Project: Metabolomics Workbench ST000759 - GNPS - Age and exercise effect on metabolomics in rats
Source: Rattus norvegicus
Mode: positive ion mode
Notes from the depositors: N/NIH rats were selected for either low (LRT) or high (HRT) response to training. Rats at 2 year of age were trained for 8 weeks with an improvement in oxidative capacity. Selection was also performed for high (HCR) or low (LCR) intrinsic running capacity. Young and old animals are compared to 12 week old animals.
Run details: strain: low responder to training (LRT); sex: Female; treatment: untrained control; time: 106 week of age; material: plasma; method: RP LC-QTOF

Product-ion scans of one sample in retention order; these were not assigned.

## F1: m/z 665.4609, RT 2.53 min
{"x": [83.093, 100.113, 184.073, 185.075, 219.174, 317.140, 318.140, 446.163, 447.163, 525.182, 550.375, 581.244, 582.231, 605.225, 637.305, 638.304, 648.387, 655.339],
 "i": [15, 100, 75, 28, 12, 20, 10, 21, 26, 14, 9, 62, 16, 11, 79, 51, 22, 20]}

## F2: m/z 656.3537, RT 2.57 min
{"x": [527.184, 582.243, 583.246, 639.307],
 "i": [7, 9, 32, 100]}

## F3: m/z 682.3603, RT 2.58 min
{"x": [525.178, 581.240, 637.302, 682.360],
 "i": [3, 13, 25, 100]}

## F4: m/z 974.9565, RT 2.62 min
{"x": [581.241, 637.303, 638.306, 639.309, 640.316, 654.328, 659.285, 966.443, 974.955],
 "i": [14, 100, 9, 8, 4, 20, 71, 5, 77]}

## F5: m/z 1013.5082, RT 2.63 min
{"x": [376.319, 377.323, 581.246, 637.303, 654.328, 659.289, 736.404, 893.254, 974.927, 1013.518],
 "i": [33, 23, 9, 90, 20, 21, 100, 7, 32, 48]}

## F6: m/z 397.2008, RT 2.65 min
{"x": [88.117, 119.087, 133.064, 135.079, 199.113, 216.953, 229.125, 263.129, 315.229, 337.283, 337.296, 397.201],
 "i": [3, 55, 8, 11, 3, 2, 2, 22, 4, 8, 11, 100]}

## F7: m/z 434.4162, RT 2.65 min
{"x": [88.114, 378.225, 399.329, 434.420],
 "i": [100, 5, 6, 74]}

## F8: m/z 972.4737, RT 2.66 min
{"x": [581.239, 637.303, 654.331, 972.477],
 "i": [17, 100, 30, 24]}

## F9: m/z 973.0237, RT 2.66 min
{"x": [581.240, 582.242, 637.303, 638.307, 654.330, 655.332],
 "i": [17, 7, 100, 54, 30, 16]}

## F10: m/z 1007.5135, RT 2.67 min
{"x": [369.295, 370.299, 371.301, 581.241, 637.301, 654.328, 659.287, 724.405, 947.511, 1007.520],
 "i": [16, 21, 5, 12, 100, 17, 5, 65, 23, 32]}

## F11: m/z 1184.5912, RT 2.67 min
{"x": [397.200, 531.273, 548.298, 637.304, 654.331, 1184.594],
 "i": [5, 100, 8, 16, 6, 54]}

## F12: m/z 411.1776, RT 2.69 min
{"x": [59.064, 133.067, 243.106, 351.064, 353.276, 411.177],
 "i": [15, 43, 7, 3, 3, 100]}

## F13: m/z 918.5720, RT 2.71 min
{"x": [525.181, 531.266, 581.238, 637.304, 659.286, 918.577],
 "i": [4, 4, 25, 100, 4, 67]}

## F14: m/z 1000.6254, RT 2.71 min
{"x": [151.096, 347.313, 363.312, 364.339, 554.252, 637.306, 644.309, 659.281, 1000.611],
 "i": [35, 45, 5, 84, 7, 4, 5, 14, 100]}

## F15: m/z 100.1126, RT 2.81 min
{"x": [53.042, 55.058, 83.087, 100.114],
 "i": [4, 100, 79, 99]}

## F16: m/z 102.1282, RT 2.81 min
{"x": [60.048, 60.084, 102.128],
 "i": [55, 28, 100]}

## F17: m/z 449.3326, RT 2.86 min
{"x": [59.063, 102.127, 362.209, 366.166, 414.323, 449.335],
 "i": [52, 2, 6, 6, 3, 100]}

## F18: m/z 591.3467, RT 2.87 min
{"x": [59.063, 60.067, 119.087, 120.088, 133.063, 135.083, 263.123, 379.280, 411.180, 412.173, 529.189, 531.096, 531.194, 531.272, 532.276, 533.335, 553.242, 574.280],
 "i": [55, 11, 17, 4, 4, 5, 5, 7, 9, 6, 7, 8, 5, 18, 100, 24, 4, 7]}

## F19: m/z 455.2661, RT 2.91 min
{"x": [321.208, 335.229, 377.234, 395.246, 455.264],
 "i": [100, 10, 4, 34, 74]}

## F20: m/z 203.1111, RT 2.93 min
{"x": [82.999, 101.009, 143.018, 143.055, 203.110],
 "i": [100, 84, 37, 75, 29]}

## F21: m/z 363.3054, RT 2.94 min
{"x": [84.076, 99.063, 198.974, 198.989, 241.023, 242.983, 251.050, 259.033, 262.165, 289.165, 289.275, 303.082, 303.155, 328.283, 328.298, 345.324, 346.294, 363.307],
 "i": [4, 3, 3, 1, 6, 18, 2, 5, 6, 2, 6, 3, 2, 4, 1, 2, 7, 100]}

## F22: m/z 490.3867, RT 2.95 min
{"x": [55.058, 83.086, 88.114, 100.114, 149.021, 310.167, 455.345, 473.288, 490.385],
 "i": [3, 5, 5, 51, 2, 3, 5, 3, 100]}

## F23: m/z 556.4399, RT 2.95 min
{"x": [133.086, 159.081, 175.014, 177.113, 223.063, 231.079, 355.068, 357.068, 371.098, 371.226, 373.102, 483.191, 539.254, 556.435],
 "i": [7, 15, 4, 4, 4, 4, 4, 8, 5, 29, 14, 8, 86, 100]}

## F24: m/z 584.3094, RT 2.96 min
{"x": [88.112, 119.084, 159.083, 175.013, 201.124, 219.170, 220.174, 231.081, 253.124, 351.193, 371.234, 373.322, 480.210, 483.193, 524.215, 539.259, 567.454, 584.308],
 "i": [5, 4, 24, 7, 8, 5, 4, 12, 3, 4, 9, 5, 6, 11, 3, 71, 16, 100]}

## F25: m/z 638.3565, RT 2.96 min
{"x": [83.091, 100.114, 159.080, 393.096, 525.182, 526.164, 526.183, 539.250, 553.250, 553.269, 578.144, 578.186, 578.216, 581.232, 582.248, 636.264, 638.358],
 "i": [2, 9, 6, 5, 3, 2, 5, 11, 10, 2, 3, 13, 4, 2, 32, 3, 100]}

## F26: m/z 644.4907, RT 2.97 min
{"x": [89.061, 114.070, 119.085, 133.086, 177.111, 229.002, 265.163, 353.202, 371.218, 379.107, 411.179, 435.163, 459.277, 531.268, 545.280, 609.450, 627.459, 644.490],
 "i": [2, 2, 2, 4, 3, 2, 1, 1, 1, 2, 2, 10, 20, 10, 3, 2, 3, 100]}

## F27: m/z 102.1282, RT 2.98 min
{"x": [58.068, 60.047, 60.084, 102.129],
 "i": [2, 47, 35, 100]}

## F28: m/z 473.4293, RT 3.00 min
{"x": [59.062, 88.112, 413.267, 473.427],
 "i": [21, 100, 50, 95]}

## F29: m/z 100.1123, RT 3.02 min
{"x": [55.057, 83.087, 100.114],
 "i": [100, 78, 98]}

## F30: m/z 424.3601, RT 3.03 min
{"x": [89.061, 100.114, 133.087, 149.021, 177.117, 195.123, 225.140, 237.151, 239.147, 266.154, 323.229, 325.283, 337.273, 364.254, 366.197, 407.332, 407.348, 424.359],
 "i": [14, 4, 23, 7, 5, 6, 7, 10, 90, 9, 68, 16, 6, 10, 7, 33, 17, 100]}

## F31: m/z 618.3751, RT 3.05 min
{"x": [88.113, 119.087, 184.073, 454.181, 531.269, 573.327, 618.376],
 "i": [39, 2, 2, 7, 7, 4, 100]}

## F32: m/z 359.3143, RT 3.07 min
{"x": [86.062, 88.115, 111.122, 229.038, 266.065, 271.097, 298.947, 299.152, 301.140, 314.216, 341.280, 341.306, 342.100, 342.162, 359.310],
 "i": [5, 19, 4, 8, 9, 7, 9, 14, 5, 9, 12, 28, 100, 10, 22]}

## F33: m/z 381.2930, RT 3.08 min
{"x": [59.065, 100.111, 102.133, 169.094, 185.094, 192.111, 196.124, 213.105, 252.050, 260.959, 279.091, 322.208, 323.225, 363.308, 363.325, 381.295],
 "i": [1, 2, 1, 1, 1, 1, 2, 1, 1, 1, 1, 1, 13, 2, 2, 100]}

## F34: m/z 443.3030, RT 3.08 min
{"x": [309.209, 323.225, 383.246, 383.280],
 "i": [15, 100, 23, 6]}

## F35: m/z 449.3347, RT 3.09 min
{"x": [59.063, 104.993, 243.018, 315.226, 367.281, 389.259, 449.332],
 "i": [28, 7, 4, 12, 100, 43, 69]}

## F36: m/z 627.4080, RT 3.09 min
{"x": [219.173, 283.110, 567.187, 627.416],
 "i": [69, 3, 3, 100]}

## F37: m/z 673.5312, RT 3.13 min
{"x": [329.242, 367.281, 389.264, 613.498, 673.533],
 "i": [100, 17, 6, 6, 74]}

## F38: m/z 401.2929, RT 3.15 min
{"x": [59.064, 197.083, 323.223, 327.229, 341.084, 341.107, 366.310, 383.233, 383.331, 384.246, 384.275, 401.296],
 "i": [5, 5, 100, 7, 23, 16, 11, 16, 9, 5, 13, 7]}

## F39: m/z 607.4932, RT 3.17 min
{"x": [323.225, 607.494],
 "i": [100, 73]}

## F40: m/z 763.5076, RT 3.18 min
{"x": [309.213, 383.236, 383.252, 401.252, 401.267, 419.216, 579.479, 616.433, 635.493, 653.499, 667.516, 690.454, 690.486, 705.476, 727.537, 763.512],
 "i": [14, 1, 6, 4, 2, 7, 2, 2, 14, 15, 6, 4, 1, 1, 27, 100]}

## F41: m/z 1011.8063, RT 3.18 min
{"x": [309.211, 667.516, 727.538, 1011.808],
 "i": [4, 79, 11, 100]}

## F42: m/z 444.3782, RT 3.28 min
{"x": [59.063, 324.231, 427.304, 444.378],
 "i": [55, 8, 4, 100]}

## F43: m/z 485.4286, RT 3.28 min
{"x": [55.055, 83.089, 100.114, 365.228, 468.372, 485.427],
 "i": [2, 3, 46, 2, 3, 100]}

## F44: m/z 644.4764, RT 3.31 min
{"x": [89.061, 133.063, 133.087, 177.092, 257.094, 459.277, 545.302, 584.233, 627.396, 627.475, 642.432, 644.480],
 "i": [1, 1, 2, 12, 1, 11, 1, 1, 1, 1, 1, 100]}

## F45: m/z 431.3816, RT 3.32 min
{"x": [59.064, 88.118, 100.111, 103.126, 147.109, 161.033, 216.132, 225.008, 228.211, 373.191, 388.210, 389.228, 401.218, 416.231, 416.248, 431.379],
 "i": [6, 4, 3, 3, 2, 7, 6, 4, 2, 34, 21, 5, 19, 35, 16, 100]}

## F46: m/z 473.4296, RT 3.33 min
{"x": [59.062, 88.113, 353.237, 413.262, 473.433],
 "i": [7, 13, 9, 100, 18]}

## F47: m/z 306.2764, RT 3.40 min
{"x": [84.081, 88.115, 98.974, 113.059, 113.066, 141.944, 186.072, 205.094, 219.173, 223.118, 223.139, 223.157, 245.969, 264.171, 289.129, 289.263, 306.276],
 "i": [1, 12, 1, 3, 1, 1, 1, 2, 3, 2, 1, 2, 3, 2, 1, 1, 100]}

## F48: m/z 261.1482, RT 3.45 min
{"x": [60.085, 98.976, 99.981, 139.003, 140.000, 140.959, 140.978, 141.003, 141.012, 141.030, 141.039, 159.033, 160.035, 178.061, 201.065, 201.097, 226.181],
 "i": [6, 100, 32, 9, 51, 14, 19, 28, 9, 9, 49, 30, 63, 32, 17, 11, 24]}

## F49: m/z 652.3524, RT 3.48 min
{"x": [88.113, 261.105, 262.118, 367.294, 650.283, 652.348],
 "i": [22, 2, 1, 1, 2, 100]}

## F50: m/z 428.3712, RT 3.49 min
{"x": [88.113, 102.129, 220.009, 383.324, 411.274, 428.369],
 "i": [100, 42, 5, 11, 7, 96]}

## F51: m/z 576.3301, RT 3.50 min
{"x": [119.086, 133.065, 263.129, 397.193, 411.181, 531.272, 559.291, 559.386, 576.328],
 "i": [27, 7, 5, 8, 8, 91, 6, 5, 100]}

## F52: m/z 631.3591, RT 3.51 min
{"x": [83.086, 100.113, 101.113, 119.084, 120.087, 219.175, 243.110, 263.129, 307.125, 397.203, 398.203, 412.186, 531.267, 531.281, 532.277, 546.340, 571.250],
 "i": [4, 23, 11, 17, 5, 79, 4, 5, 5, 5, 20, 6, 10, 5, 100, 4, 8]}

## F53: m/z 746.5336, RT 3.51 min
{"x": [177.090, 184.073, 184.081, 356.292, 413.268, 547.302, 580.243, 729.312, 729.364, 744.146, 746.533],
 "i": [11, 4, 1, 3, 17, 3, 1, 4, 1, 1, 100]}

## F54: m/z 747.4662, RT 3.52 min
{"x": [177.092, 357.181, 357.200, 414.270, 438.198, 506.191, 562.255, 618.313, 674.369, 674.405, 685.784, 730.448, 730.479, 747.464],
 "i": [7, 4, 4, 13, 8, 44, 32, 100, 37, 17, 10, 39, 6, 51]}

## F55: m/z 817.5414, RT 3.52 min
{"x": [88.114, 159.079, 184.072, 185.067, 203.109, 219.176, 346.176, 363.164, 427.212, 427.236, 427.263, 693.648, 799.517, 799.555, 817.551],
 "i": [5, 1, 11, 2, 1, 5, 2, 1, 6, 3, 1, 3, 3, 9, 100]}

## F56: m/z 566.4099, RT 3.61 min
{"x": [159.015, 177.090, 184.073, 197.005, 215.012, 260.974, 261.977, 311.292, 411.077, 412.081, 467.142, 468.143, 504.215, 506.233, 509.180, 510.193, 548.374, 566.414],
 "i": [1, 2, 11, 4, 4, 2, 2, 2, 3, 5, 7, 19, 3, 2, 4, 15, 31, 100]}

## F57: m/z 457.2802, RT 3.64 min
{"x": [155.029, 173.042, 285.165, 323.225, 337.242, 397.290, 401.221, 457.282],
 "i": [5, 8, 10, 90, 38, 89, 6, 100]}

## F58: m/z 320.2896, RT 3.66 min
{"x": [88.113, 98.977, 102.125, 102.131, 123.076, 200.059, 215.125, 259.939, 260.076, 260.108, 303.145, 320.291],
 "i": [2, 1, 1, 3, 1, 6, 2, 2, 1, 1, 1, 100]}

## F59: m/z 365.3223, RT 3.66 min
{"x": [84.083, 99.062, 102.132, 109.101, 127.095, 185.044, 203.045, 217.021, 221.135, 244.913, 264.144, 264.168, 282.210, 305.162, 323.183, 337.227, 347.307, 365.323],
 "i": [1, 1, 1, 1, 1, 3, 3, 1, 1, 2, 2, 1, 1, 1, 1, 1, 1, 100]}

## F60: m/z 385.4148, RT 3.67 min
{"x": [59.063, 88.113, 325.075, 367.329, 368.221, 385.412],
 "i": [7, 100, 4, 4, 4, 24]}
